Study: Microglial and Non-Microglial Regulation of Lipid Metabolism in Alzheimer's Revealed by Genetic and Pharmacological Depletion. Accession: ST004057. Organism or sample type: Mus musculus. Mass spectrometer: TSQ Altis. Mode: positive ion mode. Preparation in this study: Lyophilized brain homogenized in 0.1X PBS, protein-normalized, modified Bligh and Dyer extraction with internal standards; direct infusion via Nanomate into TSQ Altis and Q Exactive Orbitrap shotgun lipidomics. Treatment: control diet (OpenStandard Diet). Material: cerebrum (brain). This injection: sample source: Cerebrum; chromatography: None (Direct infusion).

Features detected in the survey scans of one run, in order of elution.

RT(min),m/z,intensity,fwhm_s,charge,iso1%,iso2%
12.39,973.7,1.7e5,26,-,-,-
12.39,528.7,1.6e5,27,-,-,-
12.39,982.8,1.4e5,12,-,-,-
12.39,937.9,9.8e4,6,-,-,-
12.41,946.4,2.1e5,14,-,-,-
12.41,865.3,1.9e5,8,-,-,-
12.41,591.5,1.8e5,15,-,-,-
12.41,672.5,1.8e5,7,-,-,-
12.41,950.5,1.7e5,23,-,-,-
12.41,935.4,1.6e5,16,-,-,-
12.41,563.7,1.5e5,17,-,-,-
12.43,677.7,2.1e5,7,-,-,-
12.43,519.6,1.9e5,10,-,-,-
12.43,928.2,1.7e5,20,-,-,-
12.43,644.1,1.7e5,12,-,-,-
12.43,612.2,1.7e5,17,-,-,-
12.43,965.2,1.4e5,9,-,-,-
12.44,577.2,2.0e5,23,-,-,-
12.44,989.5,1.9e5,47,-,-,-
12.44,645.1,1.9e5,14,-,-,-
12.44,970.8,1.9e5,4,-,-,-
12.44,994.6,1.9e5,165,-,-,-
12.44,937.0,1.6e5,29,-,-,-
12.44,963.4,1.5e5,160,-,-,-
12.44,975.8,1.3e5,8,-,-,-
12.44,512.0,1.1e5,22,-,-,-
12.46,602.6,1.9e5,30,-,-,-
12.46,620.3,1.8e5,31,-,-,-
12.46,967.0,1.6e5,27,-,-,-
12.46,955.1,1.6e5,25,-,-,-
12.48,882.2,2.0e5,9,-,-,-
12.48,969.8,1.8e5,12,-,-,-
12.48,613.9,1.7e5,21,-,-,-
12.48,555.7,1.7e5,6,-,-,-
12.48,917.4,1.6e5,10,-,-,-
12.48,960.7,1.6e5,30,-,-,-
12.48,651.0,1.5e5,19,-,-,-
12.49,686.4,2.1e5,15,-,-,-
12.49,557.3,1.8e5,16,-,-,-
12.49,667.9,1.7e5,10,-,-,-
12.49,966.0,1.5e5,7,-,-,-
12.49,561.7,1.4e5,10,-,-,-
12.51,660.0,2.0e5,31,-,-,-
12.51,871.8,1.9e5,8,-,-,-
12.51,925.5,1.8e5,13,-,-,-
12.51,666.3,1.8e5,28,-,-,-
12.51,939.8,1.7e5,42,-,-,-
12.51,638.0,1.7e5,7,-,-,-
12.51,971.5,1.6e5,37,-,-,-
12.51,714.8,1.6e5,38,-,-,-
12.51,554.9,1.6e5,11,-,-,-
12.53,878.1,2.1e5,18,-,-,-
12.53,939.4,1.9e5,172,-,-,-
12.53,950.9,1.7e5,10,-,-,-
12.53,907.6,1.7e5,12,-,-,-
12.53,959.6,1.5e5,17,-,-,-
12.53,665.0,1.5e5,18,-,-,-
12.53,920.2,1.4e5,12,-,-,-
12.53,980.8,1.4e5,7,-,-,-
12.53,987.3,1.4e5,7,-,-,-
12.54,908.8,2.0e5,6,-,-,-
12.54,604.7,2.0e5,29,-,-,-
12.54,874.2,1.9e5,10,-,-,-
12.54,916.9,1.9e5,10,-,-,-
12.54,642.3,1.8e5,30,-,-,-
12.54,627.0,1.8e5,36,-,-,-
12.54,988.5,1.8e5,33,-,-,-
12.54,927.8,1.8e5,16,-,-,-
12.54,975.0,1.7e5,5,-,-,-
12.54,943.7,1.7e5,9,-,-,-
12.54,588.9,9.4e4,6,-,-,-
12.56,611.4,2.1e5,42,-,-,-
12.56,642.9,2.0e5,18,-,-,-
12.56,545.9,2.0e5,9,-,-,-
12.56,953.7,1.9e5,39,-,-,-
12.56,664.2,1.6e5,27,-,-,-
12.56,931.1,1.6e5,15,1,94,-
12.56,919.4,1.5e5,32,-,-,-
12.58,646.7,2.1e5,9,-,-,-
12.58,585.3,2.1e5,18,-,-,-
12.58,935.7,2.1e5,19,-,-,-
12.58,603.0,1.9e5,10,-,-,-
12.58,977.9,1.8e5,6,1,89,-
12.58,968.7,1.8e5,191,-,-,-
12.58,973.4,1.7e5,24,-,-,-
12.58,972.2,1.5e5,23,-,-,-
12.58,986.0,1.4e5,16,-,-,-
12.59,895.4,1.9e5,7,-,-,-
12.59,984.1,1.7e5,39,-,-,-
12.59,903.0,1.5e5,15,-,-,-
12.61,559.7,2.0e5,7,-,-,-
12.61,522.7,1.9e5,5,-,-,-
12.61,982.6,1.9e5,39,-,-,-
12.61,946.4,1.8e5,14,-,-,-
12.61,727.0,1.7e5,7,-,-,-
12.61,959.3,1.6e5,22,-,-,-
12.63,932.5,2.1e5,17,-,-,-
12.63,638.9,2.0e5,11,-,-,-
12.63,635.1,2.0e5,186,-,-,-
12.63,880.3,1.7e5,11,-,-,-
12.63,540.5,1.3e5,14,-,-,-
12.63,999.0,1.2e5,10,-,-,-
12.64,553.6,2.0e5,10,-,-,-
12.64,605.8,1.7e5,12,-,-,-
12.64,586.4,1.6e5,24,-,-,-
12.64,988.0,1.3e5,9,-,-,-
12.66,853.0,2.2e5,9,-,-,-
12.66,665.4,1.9e5,52,-,-,-
12.66,969.4,1.8e5,19,-,-,-
12.66,578.0,1.7e5,30,-,-,-
12.66,974.6,1.5e5,10,-,-,-
12.68,652.0,1.8e5,14,-,-,-
12.68,700.0,1.7e5,10,-,-,-
12.68,950.2,1.5e5,15,-,-,-
12.69,930.1,1.8e5,10,-,-,-
12.69,615.0,1.6e5,11,-,-,-
12.69,556.1,1.5e5,21,-,-,-
12.71,702.1,1.9e5,14,-,-,-
12.71,894.8,1.9e5,4,-,-,-
12.71,616.8,1.8e5,7,-,-,-
12.71,652.8,1.8e5,7,-,-,-
12.71,948.1,1.7e5,6,1,91,-
12.71,989.1,1.6e5,9,-,-,-
12.71,644.8,1.4e5,7,-,-,-
12.73,904.6,2.0e5,171,-,-,-
12.73,937.9,1.5e5,27,-,-,-
12.73,987.4,1.4e5,8,-,-,-
12.74,852.1,2.1e5,8,-,-,-
12.74,992.0,1.9e5,38,-,-,-
12.74,995.0,1.8e5,5,-,-,-
12.74,990.9,1.8e5,9,-,-,-
12.74,638.5,1.8e5,7,-,-,-
12.74,606.4,1.7e5,168,-,-,-
12.76,716.1,2.1e5,14,-,-,-
12.76,583.1,2.0e5,8,-,-,-
12.76,913.1,2.0e5,22,-,-,-
12.76,921.2,2.0e5,40,-,-,-
12.76,927.3,1.8e5,43,-,-,-
12.76,585.7,1.7e5,14,-,-,-
12.76,947.2,1.6e5,17,-,-,-
12.78,886.2,2.0e5,12,-,-,-
12.78,598.6,1.8e5,11,-,-,-
12.78,556.9,1.8e5,14,-,-,-
12.78,888.1,1.6e5,22,-,-,-
12.78,562.0,1.6e5,14,-,-,-
12.78,943.1,1.5e5,8,-,-,-
12.78,514.6,1.4e5,9,-,-,-
12.79,636.0,1.7e5,40,-,-,-
12.79,902.2,1.5e5,14,-,-,-
12.81,569.6,2.0e5,6,-,-,-
12.81,895.4,2.0e5,10,-,-,-
12.81,614.4,1.9e5,44,-,-,-
12.81,982.9,1.4e5,9,-,-,-
12.83,744.0,2.1e5,15,-,-,-
12.83,918.3,1.7e5,13,-,-,-
12.83,678.2,1.7e5,12,-,-,-
12.83,628.3,1.7e5,25,-,-,-
12.83,705.7,1.6e5,12,-,-,-
12.84,908.6,2.0e5,9,-,-,-
12.84,872.0,2.0e5,9,-,-,-
12.84,930.2,1.8e5,7,-,-,-
12.86,951.9,1.6e5,10,-,-,-
12.86,977.4,1.5e5,19,-,-,-
12.88,662.4,1.4e5,12,-,-,-
12.88,576.7,1.2e5,9,-,-,-
12.89,870.2,2.1e5,12,-,-,-
12.91,894.0,1.9e5,6,-,-,-
12.91,570.9,1.7e5,9,-,-,-
12.91,951.5,1.7e5,16,-,-,-
12.93,531.5,2.1e5,8,-,-,-
12.93,577.7,1.5e5,7,-,-,-
